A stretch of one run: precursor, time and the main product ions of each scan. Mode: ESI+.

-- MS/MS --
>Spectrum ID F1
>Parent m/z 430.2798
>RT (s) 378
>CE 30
59.060/0.737
88.112/1.000

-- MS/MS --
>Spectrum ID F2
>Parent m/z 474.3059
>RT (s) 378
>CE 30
59.060/1.000
74.097/0.524
88.112/0.979
88.962/0.447
167.111/0.516

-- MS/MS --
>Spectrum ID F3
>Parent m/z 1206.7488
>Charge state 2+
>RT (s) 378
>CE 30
166.159/0.487
202.107/0.310
216.123/0.778
285.181/0.558
298.201/0.664
485.283/0.230
499.299/0.287
581.381/0.275
1100.196/0.228
1206.756/1.000

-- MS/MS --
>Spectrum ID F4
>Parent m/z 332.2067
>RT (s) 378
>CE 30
68.994/0.410
88.112/0.526
88.941/0.428
158.037/0.409
169.086/1.000
313.163/0.447

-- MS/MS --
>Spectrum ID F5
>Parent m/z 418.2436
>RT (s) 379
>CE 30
59.060/1.000
74.096/0.625
88.112/0.985
99.044/0.653

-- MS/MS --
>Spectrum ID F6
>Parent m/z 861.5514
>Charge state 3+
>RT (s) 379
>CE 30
184.073/0.487
184.169/0.168
321.086/0.140
687.658/0.127
708.448/0.124
861.551/1.000

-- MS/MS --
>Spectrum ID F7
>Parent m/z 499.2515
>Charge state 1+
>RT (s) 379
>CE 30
59.060/0.948
62.992/0.674
63.033/0.672
88.112/0.870
90.935/0.698
123.042/1.000
303.957/0.675
449.786/0.753

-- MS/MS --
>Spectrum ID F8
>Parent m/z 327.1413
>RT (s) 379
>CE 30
53.135/0.931
74.464/0.987
94.538/1.000
127.862/0.919

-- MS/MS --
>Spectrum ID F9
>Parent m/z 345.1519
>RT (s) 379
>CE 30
59.060/1.000
72.133/0.400
104.992/0.460
121.495/0.447
148.567/0.378
249.631/0.470

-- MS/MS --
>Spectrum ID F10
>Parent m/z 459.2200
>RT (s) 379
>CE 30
59.060/1.000
67.894/0.341
88.112/0.580
123.041/0.483
197.081/0.348
295.999/0.344

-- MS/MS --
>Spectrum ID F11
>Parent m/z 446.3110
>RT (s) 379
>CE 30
59.060/0.569
88.112/1.000
135.936/0.304
272.941/0.237

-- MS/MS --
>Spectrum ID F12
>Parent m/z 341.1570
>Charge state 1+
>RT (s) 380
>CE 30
114.067/0.487
136.050/0.583
209.080/0.979
341.154/1.000

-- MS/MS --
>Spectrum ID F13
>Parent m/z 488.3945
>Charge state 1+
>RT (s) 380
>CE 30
52.596/0.249
59.060/0.475
88.112/1.000
90.734/0.236
106.431/0.231
159.115/0.298

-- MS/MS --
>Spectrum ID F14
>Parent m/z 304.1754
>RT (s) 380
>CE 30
142.006/0.760
146.167/0.863
166.791/1.000
221.893/0.882

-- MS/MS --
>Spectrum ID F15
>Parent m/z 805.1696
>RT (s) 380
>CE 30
123.117/0.059
184.073/1.000
185.076/0.071
202.108/0.047
216.123/0.047

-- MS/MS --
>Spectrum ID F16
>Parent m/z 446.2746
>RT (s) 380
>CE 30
74.224/0.315
88.112/1.000
100.531/0.271
102.127/0.273
102.626/0.252
123.081/0.309

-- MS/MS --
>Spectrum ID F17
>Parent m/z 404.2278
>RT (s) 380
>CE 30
88.112/1.000
113.060/0.337
123.080/0.298
157.085/0.286

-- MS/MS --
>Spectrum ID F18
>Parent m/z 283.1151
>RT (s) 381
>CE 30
70.907/0.898
133.985/0.840
204.867/0.888
283.115/1.000

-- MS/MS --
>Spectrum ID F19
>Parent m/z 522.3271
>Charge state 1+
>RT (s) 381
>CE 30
66.294/0.471
86.018/0.465
88.112/1.000
204.907/0.487

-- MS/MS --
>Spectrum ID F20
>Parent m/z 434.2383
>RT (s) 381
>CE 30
74.096/0.602
88.112/1.000
97.065/0.581
151.176/0.366
161.844/0.353

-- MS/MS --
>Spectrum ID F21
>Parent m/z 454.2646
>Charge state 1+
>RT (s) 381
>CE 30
56.709/0.977
68.923/0.949
71.178/0.918
71.972/0.920
113.005/1.000

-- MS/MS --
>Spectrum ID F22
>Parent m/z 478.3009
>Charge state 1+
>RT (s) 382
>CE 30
59.856/0.123
65.824/0.115
88.112/1.000
99.044/0.108
227.388/0.134
421.305/0.119

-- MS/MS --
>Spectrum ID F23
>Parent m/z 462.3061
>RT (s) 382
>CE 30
59.060/0.471
77.090/0.376
88.112/1.000
97.065/0.603
102.127/0.583
113.060/0.469
118.103/0.389
146.952/0.390

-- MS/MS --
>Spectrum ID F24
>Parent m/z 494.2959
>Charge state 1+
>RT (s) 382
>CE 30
59.060/1.000
109.931/0.667
400.681/0.609
475.122/0.524

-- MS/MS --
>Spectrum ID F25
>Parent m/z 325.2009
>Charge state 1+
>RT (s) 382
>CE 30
77.371/0.851
100.689/0.788
106.355/0.896
115.148/0.927
163.478/0.795
169.085/0.896
296.638/1.000

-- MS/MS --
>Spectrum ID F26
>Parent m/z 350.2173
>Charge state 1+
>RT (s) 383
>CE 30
96.021/0.854
115.074/1.000
179.204/0.810
319.009/0.828

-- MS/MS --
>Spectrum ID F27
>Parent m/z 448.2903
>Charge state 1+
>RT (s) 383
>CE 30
52.647/0.151
59.060/0.189
88.112/1.000
179.823/0.155

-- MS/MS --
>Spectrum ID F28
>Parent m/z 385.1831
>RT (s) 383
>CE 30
88.112/0.564
97.064/0.992
99.949/0.556
123.042/1.000
123.081/0.554
137.057/0.646
373.683/0.469

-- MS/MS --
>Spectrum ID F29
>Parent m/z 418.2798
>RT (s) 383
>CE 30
59.060/0.455
66.823/0.400
88.112/1.000
122.624/0.364
135.351/0.405
159.408/0.431
164.286/0.379

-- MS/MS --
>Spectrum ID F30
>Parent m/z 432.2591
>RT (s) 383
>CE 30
59.060/0.239
88.112/1.000
123.080/0.192
225.114/0.189

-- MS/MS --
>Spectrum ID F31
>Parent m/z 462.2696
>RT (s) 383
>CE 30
59.060/0.630
88.112/1.000
99.044/0.648
102.128/0.892
194.796/0.522
441.889/0.438

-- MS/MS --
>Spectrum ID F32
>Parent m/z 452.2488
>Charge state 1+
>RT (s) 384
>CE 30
57.358/0.880
58.531/0.857
85.789/0.860
88.112/0.882
91.325/0.880
142.347/0.912
188.328/0.942
227.782/0.877
239.147/1.000
288.433/0.813

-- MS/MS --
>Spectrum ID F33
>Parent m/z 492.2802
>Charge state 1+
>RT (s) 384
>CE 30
59.060/0.833
88.112/0.735
102.127/0.996
123.080/1.000
229.087/0.647
265.154/0.625

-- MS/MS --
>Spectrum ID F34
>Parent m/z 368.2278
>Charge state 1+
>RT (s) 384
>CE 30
79.290/0.746
88.112/1.000
112.732/0.792
188.433/0.707
190.673/0.738
235.460/0.757
252.574/0.778

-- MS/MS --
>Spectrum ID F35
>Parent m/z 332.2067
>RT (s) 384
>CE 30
60.488/0.520
71.808/0.443
88.112/1.000
97.021/0.487
141.663/0.488
146.115/0.476

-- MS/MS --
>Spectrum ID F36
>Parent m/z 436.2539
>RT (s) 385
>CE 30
56.137/0.124
59.848/0.163
60.578/0.153
71.085/0.176
149.023/1.000
158.263/0.139
167.035/0.183

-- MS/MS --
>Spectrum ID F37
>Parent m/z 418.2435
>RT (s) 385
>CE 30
57.071/0.335
59.060/0.501
74.096/0.445
88.112/1.000
90.865/0.383
100.000/0.292
152.836/0.301

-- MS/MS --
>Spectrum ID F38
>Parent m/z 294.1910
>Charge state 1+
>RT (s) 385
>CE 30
54.265/1.000
63.684/0.973
137.498/0.979
291.325/0.854

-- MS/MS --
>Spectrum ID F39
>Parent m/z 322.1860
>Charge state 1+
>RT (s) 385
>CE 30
51.472/0.958
85.995/1.000
87.001/0.994
136.310/0.972

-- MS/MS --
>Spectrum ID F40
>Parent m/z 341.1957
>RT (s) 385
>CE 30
51.236/0.943
79.332/0.996
80.957/0.961
113.755/0.936
119.740/1.000

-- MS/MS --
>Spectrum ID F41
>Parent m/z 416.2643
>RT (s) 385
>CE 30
59.060/0.359
88.112/1.000
95.864/0.307
102.127/0.381
119.085/0.408
200.855/0.281
279.345/0.266

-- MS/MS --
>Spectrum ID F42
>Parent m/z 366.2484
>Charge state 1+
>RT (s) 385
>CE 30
63.062/1.000
93.912/0.858
147.117/0.803
239.274/0.887

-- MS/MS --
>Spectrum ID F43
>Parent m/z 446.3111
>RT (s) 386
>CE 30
59.060/0.237
88.112/1.000
99.044/0.245
275.320/0.221

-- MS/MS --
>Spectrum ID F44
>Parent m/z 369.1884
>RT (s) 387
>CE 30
60.504/0.627
97.336/0.591
101.732/0.601
209.078/1.000

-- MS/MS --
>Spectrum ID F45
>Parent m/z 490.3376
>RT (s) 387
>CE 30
56.251/0.303
60.757/0.261
63.253/0.275
71.276/0.257
88.112/1.000
99.044/0.307
113.297/0.288
250.044/0.274

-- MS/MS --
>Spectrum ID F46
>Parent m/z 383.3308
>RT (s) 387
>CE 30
71.085/0.654
85.101/0.903
88.112/0.621
95.085/1.000
97.101/0.717
217.839/0.527

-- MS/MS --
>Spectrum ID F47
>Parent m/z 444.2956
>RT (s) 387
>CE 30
57.962/0.302
59.060/0.465
88.112/1.000
206.152/0.315
239.839/0.270
333.136/0.327

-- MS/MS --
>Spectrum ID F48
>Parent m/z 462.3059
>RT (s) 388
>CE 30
51.925/0.351
59.060/0.423
88.112/1.000
95.085/0.313
102.128/0.374
160.069/0.308
356.910/0.319
449.174/0.320

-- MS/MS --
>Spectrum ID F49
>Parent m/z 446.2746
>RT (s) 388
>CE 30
81.932/0.291
88.112/1.000
120.081/0.338
224.176/0.215
272.954/0.253

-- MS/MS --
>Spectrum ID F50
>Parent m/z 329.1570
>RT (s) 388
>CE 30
59.061/0.538
71.533/0.555
109.782/0.531
172.354/0.543
255.122/0.443
329.158/1.000

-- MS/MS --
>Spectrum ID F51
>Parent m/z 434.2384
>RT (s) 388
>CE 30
88.112/1.000
96.993/0.349
99.044/0.350
114.980/0.374
226.097/0.383

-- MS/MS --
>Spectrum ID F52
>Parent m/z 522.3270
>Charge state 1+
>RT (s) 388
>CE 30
67.496/0.730
70.315/1.000
148.078/0.960
201.821/0.854
469.773/0.817

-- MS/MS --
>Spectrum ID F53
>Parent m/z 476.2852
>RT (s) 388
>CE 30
74.096/0.852
89.037/0.891
135.054/0.963
149.820/0.913
168.936/1.000
289.151/0.962

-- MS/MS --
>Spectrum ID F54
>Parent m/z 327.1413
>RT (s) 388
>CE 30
53.350/0.872
60.002/0.808
120.570/1.000

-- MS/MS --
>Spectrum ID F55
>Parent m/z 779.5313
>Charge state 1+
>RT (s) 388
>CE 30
86.096/0.049
184.073/1.000
185.077/0.315
186.077/0.207

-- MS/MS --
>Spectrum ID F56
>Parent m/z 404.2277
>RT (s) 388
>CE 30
88.112/1.000
127.839/0.357
129.898/0.359
211.923/0.283
275.041/0.321
297.291/0.389

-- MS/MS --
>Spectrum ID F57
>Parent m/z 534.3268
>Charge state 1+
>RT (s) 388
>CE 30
66.216/0.876
79.105/0.949
136.294/1.000

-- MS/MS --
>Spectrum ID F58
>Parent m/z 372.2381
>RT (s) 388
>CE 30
88.112/1.000
113.581/0.342
142.533/0.373
148.477/0.361
228.613/0.369
235.649/0.394

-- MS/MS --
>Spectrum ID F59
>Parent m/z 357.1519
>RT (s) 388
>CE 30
56.394/0.893
71.135/0.870
109.266/1.000

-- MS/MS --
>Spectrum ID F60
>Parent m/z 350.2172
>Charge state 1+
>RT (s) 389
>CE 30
64.252/0.866
64.853/0.981
81.150/0.921
90.495/0.889
112.329/0.893
128.393/0.944
185.760/0.832
206.722/1.000
328.475/0.988
330.035/0.859

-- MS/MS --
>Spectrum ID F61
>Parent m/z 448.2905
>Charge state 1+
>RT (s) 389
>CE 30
88.112/1.000
90.046/0.313
97.064/0.469
101.059/0.316
211.877/0.298
320.067/0.318

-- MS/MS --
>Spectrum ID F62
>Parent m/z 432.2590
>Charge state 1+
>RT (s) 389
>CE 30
66.098/0.291
88.112/1.000
341.179/0.408
398.082/0.323

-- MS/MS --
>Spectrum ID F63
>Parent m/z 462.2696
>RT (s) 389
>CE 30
88.112/1.000
101.255/0.382
136.908/0.404
385.317/0.557

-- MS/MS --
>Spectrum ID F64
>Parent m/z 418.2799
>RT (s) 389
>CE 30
83.072/0.454
88.112/1.000
123.081/0.646
137.097/0.608
152.057/0.527
186.020/0.526

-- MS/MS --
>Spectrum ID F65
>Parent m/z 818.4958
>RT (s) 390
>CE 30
86.096/0.049
184.073/1.000
185.077/0.050

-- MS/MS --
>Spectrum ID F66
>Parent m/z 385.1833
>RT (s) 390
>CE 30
60.025/0.285
90.901/0.289
97.065/0.599
109.065/0.393
115.075/0.351
143.070/1.000

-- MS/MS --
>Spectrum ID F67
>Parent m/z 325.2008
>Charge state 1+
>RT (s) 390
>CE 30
72.392/0.933
85.584/0.941
99.724/0.833
166.825/0.986
172.879/1.000
251.680/0.897

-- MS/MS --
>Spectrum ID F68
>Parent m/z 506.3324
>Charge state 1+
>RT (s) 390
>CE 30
88.112/1.000
179.718/0.554
275.462/0.577
311.082/0.547

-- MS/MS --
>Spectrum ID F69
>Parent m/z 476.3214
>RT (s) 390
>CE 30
68.929/1.000
74.096/0.962
81.214/0.973
82.157/0.980
95.749/0.838
97.066/0.928
120.577/0.960
169.651/0.915

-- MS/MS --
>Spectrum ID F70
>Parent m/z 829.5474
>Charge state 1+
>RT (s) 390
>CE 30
184.073/1.000
185.077/0.277
186.078/0.157

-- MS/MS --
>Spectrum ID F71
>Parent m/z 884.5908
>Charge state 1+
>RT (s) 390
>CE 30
184.073/1.000
826.537/0.046

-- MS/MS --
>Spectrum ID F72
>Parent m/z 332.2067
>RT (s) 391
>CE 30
57.342/1.000
58.657/0.974
62.314/0.947
63.070/0.911

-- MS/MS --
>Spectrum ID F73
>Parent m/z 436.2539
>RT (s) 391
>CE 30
113.060/0.426
124.919/0.316
143.134/0.282
149.024/1.000

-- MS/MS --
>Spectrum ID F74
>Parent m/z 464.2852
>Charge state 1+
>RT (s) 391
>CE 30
158.182/1.000
280.001/0.922
289.144/0.972
340.329/0.874

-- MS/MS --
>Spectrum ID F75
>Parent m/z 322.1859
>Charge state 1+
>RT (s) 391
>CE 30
56.734/0.619
75.569/0.752
78.969/1.000
97.260/0.758
101.377/0.744
106.006/0.665
109.476/0.799
119.973/0.743
303.479/0.762

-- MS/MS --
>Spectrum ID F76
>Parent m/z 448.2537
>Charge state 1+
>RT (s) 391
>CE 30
88.112/1.000
107.112/0.700
207.859/0.622
300.800/0.643

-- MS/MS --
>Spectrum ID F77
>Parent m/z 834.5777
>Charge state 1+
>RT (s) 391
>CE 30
184.073/1.000

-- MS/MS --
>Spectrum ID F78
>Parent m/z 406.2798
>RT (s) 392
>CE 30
51.154/0.916
53.620/0.790
86.001/0.928
154.057/0.835
209.354/1.000

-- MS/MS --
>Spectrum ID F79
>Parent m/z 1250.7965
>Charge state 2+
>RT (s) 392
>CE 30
184.073/1.000
524.313/0.308
525.319/0.057
665.452/0.385
666.456/0.120
789.443/0.169
826.541/0.105
827.536/0.050
848.518/0.205
849.525/0.099

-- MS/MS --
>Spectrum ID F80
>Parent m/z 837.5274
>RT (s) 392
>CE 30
125.000/0.042
146.981/0.112
184.073/1.000
524.317/0.088
654.462/0.053
665.454/0.168
666.458/0.044

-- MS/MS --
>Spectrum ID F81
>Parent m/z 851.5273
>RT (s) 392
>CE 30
146.046/0.089
146.982/0.541
147.987/0.101
184.073/1.000
666.460/0.144
667.461/0.412
668.467/0.909
792.450/0.176
851.530/0.110

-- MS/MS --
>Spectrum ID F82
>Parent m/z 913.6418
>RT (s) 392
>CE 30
123.118/0.468
137.031/0.335
184.074/1.000
202.108/0.377
298.203/0.397

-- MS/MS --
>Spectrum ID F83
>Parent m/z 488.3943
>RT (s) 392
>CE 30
52.050/0.880
86.872/0.972
90.034/1.000
435.777/0.958

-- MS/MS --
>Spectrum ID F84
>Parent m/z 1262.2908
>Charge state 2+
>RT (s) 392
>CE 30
524.316/0.071
665.454/1.000
666.458/0.652
667.463/0.119
789.450/0.441
790.450/0.314
791.451/0.091
848.513/0.469
849.519/0.384
850.529/0.147

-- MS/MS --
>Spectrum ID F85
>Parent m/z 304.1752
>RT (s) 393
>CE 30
82.888/0.980
96.421/0.864
114.489/1.000
226.058/0.825

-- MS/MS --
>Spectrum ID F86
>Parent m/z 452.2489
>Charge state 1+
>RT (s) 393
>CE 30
59.053/1.000
91.979/0.812
182.149/0.747
271.123/0.884

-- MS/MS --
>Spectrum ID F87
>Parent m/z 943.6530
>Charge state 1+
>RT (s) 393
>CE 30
184.073/1.000
300.015/0.094
301.013/0.084
524.312/0.153
525.318/0.056

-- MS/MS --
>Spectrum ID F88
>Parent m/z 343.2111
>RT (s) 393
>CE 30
73.218/0.847
93.032/0.875
96.268/0.982
102.309/0.892
114.709/1.000
117.294/0.973
169.496/0.845
177.778/0.868
218.555/0.862
297.479/0.844

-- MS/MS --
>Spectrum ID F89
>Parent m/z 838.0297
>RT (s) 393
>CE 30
146.982/0.041
184.073/1.000
524.312/0.053
665.449/0.064

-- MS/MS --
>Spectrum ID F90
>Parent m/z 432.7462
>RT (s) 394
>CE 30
88.112/0.419
147.080/0.327
255.160/0.352
341.180/1.000
352.973/0.369
420.105/0.365

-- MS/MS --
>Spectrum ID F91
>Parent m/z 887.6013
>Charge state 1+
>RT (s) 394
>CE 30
184.073/1.000
410.120/0.097
440.982/0.108
665.466/0.108

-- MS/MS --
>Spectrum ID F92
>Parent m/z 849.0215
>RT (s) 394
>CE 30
146.982/0.653
184.073/0.050
487.223/0.066
643.473/0.051
665.454/1.000
666.457/0.539
789.446/0.158
790.449/0.095

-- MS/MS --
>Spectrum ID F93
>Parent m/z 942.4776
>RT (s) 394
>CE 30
184.073/0.580
292.132/0.146
300.014/1.000
433.299/0.161
524.310/0.807
698.348/0.153
804.049/0.152

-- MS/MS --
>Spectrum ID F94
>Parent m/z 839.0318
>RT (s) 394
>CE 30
184.073/1.000
185.077/0.046

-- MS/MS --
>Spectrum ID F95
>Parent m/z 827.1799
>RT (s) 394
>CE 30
184.073/1.000
185.076/0.044

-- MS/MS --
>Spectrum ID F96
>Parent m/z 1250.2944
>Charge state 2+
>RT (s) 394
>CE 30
184.073/1.000
524.314/0.231
525.315/0.076
665.460/0.240
666.458/0.171
789.445/0.109
790.449/0.105
827.541/0.088
848.521/0.097
849.522/0.133

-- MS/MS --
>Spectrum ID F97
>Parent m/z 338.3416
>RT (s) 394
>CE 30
50.900/0.235
75.930/0.218
83.086/0.287
109.102/0.242
114.091/0.249
123.117/0.259
220.852/0.290
261.243/0.244
338.343/1.000

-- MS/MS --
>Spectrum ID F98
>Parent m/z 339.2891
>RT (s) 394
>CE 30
109.001/1.000
111.955/0.866
276.206/0.929
285.053/0.901

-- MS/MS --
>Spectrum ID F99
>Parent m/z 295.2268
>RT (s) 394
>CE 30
51.355/0.721
59.840/0.816
62.102/1.000
75.636/0.779
76.786/0.753
83.791/0.659
129.924/0.734
186.562/0.792
204.182/0.772
283.321/0.919

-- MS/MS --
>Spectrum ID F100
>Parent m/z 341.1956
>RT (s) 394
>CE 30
73.064/0.983
101.640/0.950
125.889/1.000
336.816/0.879

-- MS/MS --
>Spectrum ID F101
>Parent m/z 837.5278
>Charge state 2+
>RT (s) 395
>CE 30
184.073/1.000
665.454/0.047

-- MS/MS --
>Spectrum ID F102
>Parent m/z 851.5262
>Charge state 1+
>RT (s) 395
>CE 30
125.000/0.040
159.171/0.042
184.073/1.000
336.704/0.041

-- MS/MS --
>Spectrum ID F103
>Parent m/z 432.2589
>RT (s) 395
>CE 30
103.985/0.466
124.843/0.481
341.176/1.000
380.154/0.564

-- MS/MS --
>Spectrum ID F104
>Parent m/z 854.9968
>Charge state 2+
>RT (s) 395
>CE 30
184.073/1.000
184.093/0.071
185.077/0.060
210.685/0.043
524.314/0.548
525.316/0.144

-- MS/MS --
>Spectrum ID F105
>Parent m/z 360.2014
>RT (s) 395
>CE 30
50.788/0.911
60.571/1.000
107.246/0.916
168.786/0.849
296.337/0.834

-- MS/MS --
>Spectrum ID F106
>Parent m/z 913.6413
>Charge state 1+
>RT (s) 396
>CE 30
176.931/0.370
184.073/1.000
471.258/0.407
814.668/0.391

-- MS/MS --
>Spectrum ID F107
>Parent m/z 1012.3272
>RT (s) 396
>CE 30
195.907/0.644
202.107/1.000

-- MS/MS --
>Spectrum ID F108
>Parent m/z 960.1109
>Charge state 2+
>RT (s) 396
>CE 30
166.159/0.200
184.074/0.441
184.170/0.217
321.873/0.133
942.128/0.954
942.629/1.000

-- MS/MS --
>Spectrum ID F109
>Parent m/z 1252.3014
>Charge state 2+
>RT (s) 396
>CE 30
184.073/1.000
185.077/0.074
524.314/0.237
525.322/0.128
665.455/0.224
666.458/0.171
667.457/0.092
848.532/0.082
849.527/0.082
850.524/0.115

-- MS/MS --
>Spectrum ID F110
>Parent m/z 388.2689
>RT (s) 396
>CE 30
63.237/1.000
113.910/0.863
187.860/0.915
323.915/0.868

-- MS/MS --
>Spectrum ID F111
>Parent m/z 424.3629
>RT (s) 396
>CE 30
55.729/1.000
121.704/0.942
142.134/0.840

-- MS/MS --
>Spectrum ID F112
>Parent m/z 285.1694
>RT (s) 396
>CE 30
86.095/0.902
198.252/0.868
205.042/1.000
231.269/0.910
268.877/0.852

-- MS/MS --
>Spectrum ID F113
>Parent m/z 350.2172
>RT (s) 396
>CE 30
64.602/0.944
75.698/0.938
114.405/1.000
214.192/0.952
304.862/0.895
333.999/0.994

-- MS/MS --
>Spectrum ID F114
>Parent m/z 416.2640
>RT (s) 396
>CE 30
183.786/0.903
220.621/1.000
316.948/0.849

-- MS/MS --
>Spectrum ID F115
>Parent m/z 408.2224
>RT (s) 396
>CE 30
196.095/0.940
205.771/0.997
221.898/0.935
293.335/1.000

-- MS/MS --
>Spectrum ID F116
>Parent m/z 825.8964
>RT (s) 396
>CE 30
184.073/1.000

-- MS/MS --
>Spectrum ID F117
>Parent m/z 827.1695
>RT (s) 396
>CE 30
184.073/1.000
185.077/0.043

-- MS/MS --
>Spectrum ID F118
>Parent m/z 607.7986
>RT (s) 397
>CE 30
102.142/0.856
184.073/0.797
202.106/1.000
241.232/0.640
315.099/0.767

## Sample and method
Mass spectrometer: Thermo Orbitrap ID-X Tribrid
Run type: pooled QC
Method: positive mode lipidomics, C18
Sample: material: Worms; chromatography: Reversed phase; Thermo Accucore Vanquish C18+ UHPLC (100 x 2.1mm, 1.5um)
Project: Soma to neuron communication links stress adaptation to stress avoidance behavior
